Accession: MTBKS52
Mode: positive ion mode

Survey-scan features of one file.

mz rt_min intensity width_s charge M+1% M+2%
679.107 4.86 1.6e1 3 - - -
784.160 4.86 9.1e0 3 - - -
782.671 4.87 1.7e1 3 - - -
399.074 4.87 8.1e0 4 - - -
495.159 4.87 8.1e0 3 - - -
649.096 4.88 2.5e1 3 - - -
413.064 4.88 2.3e1 5 - - -
1594.372 4.88 2.2e1 3 - - -
870.145 4.88 1.3e1 2 - - -
413.572 4.88 1.3e1 3 - - -
775.508 4.88 1.2e1 4 - - -
159.972 4.88 9.1e0 4 - - -
415.071 4.88 8.1e0 3 - - -
793.197 4.89 3.2e1 5 - - -
824.628 4.89 1.1e1 4 - - -
154.996 4.90 2.1e1 7 - - -
112.955 4.90 9.1e0 3 - - -
130.015 4.90 6.1e0 4 - - -
347.079 4.90 2.9e1 3 - - -
509.136 4.91 2.2e1 4 - - -
100.510 4.91 1.5e1 16 - - -
111.986 4.92 1.8e1 4 - - -
156.968 4.92 1.1e1 4 - - -
851.284 4.93 7.1e0 4 - - -
110.019 4.95 1.7e1 11 - - -
186.960 4.96 3.9e1 11 - - -
117.959 4.96 1.1e1 4 - - -
594.291 4.97 1.2e1 4 - - -
171.999 4.97 9.1e0 3 - - -
548.062 4.97 7.1e0 3 - - -
177.049 4.97 6.1e0 3 - - -
139.022 4.98 7.1e0 5 - - -
100.008 4.98 5.1e0 5 - - -
671.202 4.99 2.2e1 4 - - -
102.092 4.99 2.1e1 6 - - -
182.980 4.99 1.9e1 4 - - -
336.189 4.99 7.7e0 3 - - -
158.003 5.01 1.5e1 12 - - -
143.956 5.01 1.1e1 6 - - -
111.521 5.01 7.1e0 7 - - -
128.954 5.03 4.9e1 10 - - -
111.515 5.03 1.0e1 6 - - -
102.094 5.04 2.8e1 20 - - -
171.994 5.04 1.4e1 4 - - -
114.968 5.04 1.3e1 6 - - -
172.000 5.07 1.0e1 5 - - -
117.939 5.07 6.1e0 3 - - -
155.000 5.09 2.5e1 10 - - -
509.134 5.09 2.0e1 3 - - -
158.011 5.10 1.8e1 4 - - -
626.201 5.11 2.6e1 3 - - -
111.986 5.11 2.3e1 8 - - -
186.962 5.12 3.5e1 9 - - -
569.190 5.12 8.1e0 4 - - -
127.038 5.12 7.1e0 4 - - -
241.897 5.12 8.1e0 4 - - -
787.201 5.13 1.2e1 3 - - -
801.230 5.15 4.7e1 3 - - -
117.937 5.16 7.9e0 5 - - -
111.018 5.17 4.9e1 7 - - -
112.017 5.17 2.4e1 7 - - -
201.015 5.17 1.4e1 4 - - -
800.211 5.17 1.0e1 3 - - -
639.215 5.18 2.1e1 5 - - -
378.247 5.18 5.1e0 4 - - -
241.890 5.20 9.1e0 7 - - -
124.965 5.20 6.1e0 4 - - -
171.992 5.21 9.0e0 3 - - -
115.968 5.23 1.7e1 16 - - -
130.012 5.23 6.1e0 3 - - -
128.953 5.24 4.0e1 3 - - -
105.033 5.24 2.1e1 4 - - -
201.008 5.25 1.5e1 8 - - -
891.179 5.26 1.6e1 2 - - -
156.964 5.27 9.9e0 5 - - -
111.521 5.27 7.1e0 5 - - -
522.263 5.28 2.2e1 5 - - -
592.059 5.29 3.1e1 4 - - -
492.132 5.29 4.3e1 3 - - -
331.083 5.29 3.7e1 5 - - -
633.092 5.29 1.8e1 3 - - -
525.122 5.29 1.3e1 4 - - -
112.959 5.29 1.3e1 14 - - -
114.972 5.29 1.1e1 4 - - -
829.199 5.30 3.9e1 4 - - -
592.038 5.30 3.0e1 4 - - -
830.191 5.30 2.3e1 3 - - -
494.330 5.30 1.1e1 3 - - -
145.928 5.30 1.0e1 3 - - -
332.093 5.31 1.1e1 4 - - -
112.014 5.33 1.9e1 4 - - -
155.002 5.34 2.4e1 6 - - -
143.958 5.34 8.6e0 5 - - -
138.985 5.34 7.1e0 4 - - -
171.989 5.34 7.1e0 7 - - -
111.983 5.35 2.1e1 4 - - -
100.510 5.35 1.2e1 12 - - -
112.514 5.35 7.1e0 5 - - -
139.987 5.36 1.0e1 4 - - -
186.962 5.37 4.4e1 16 - - -
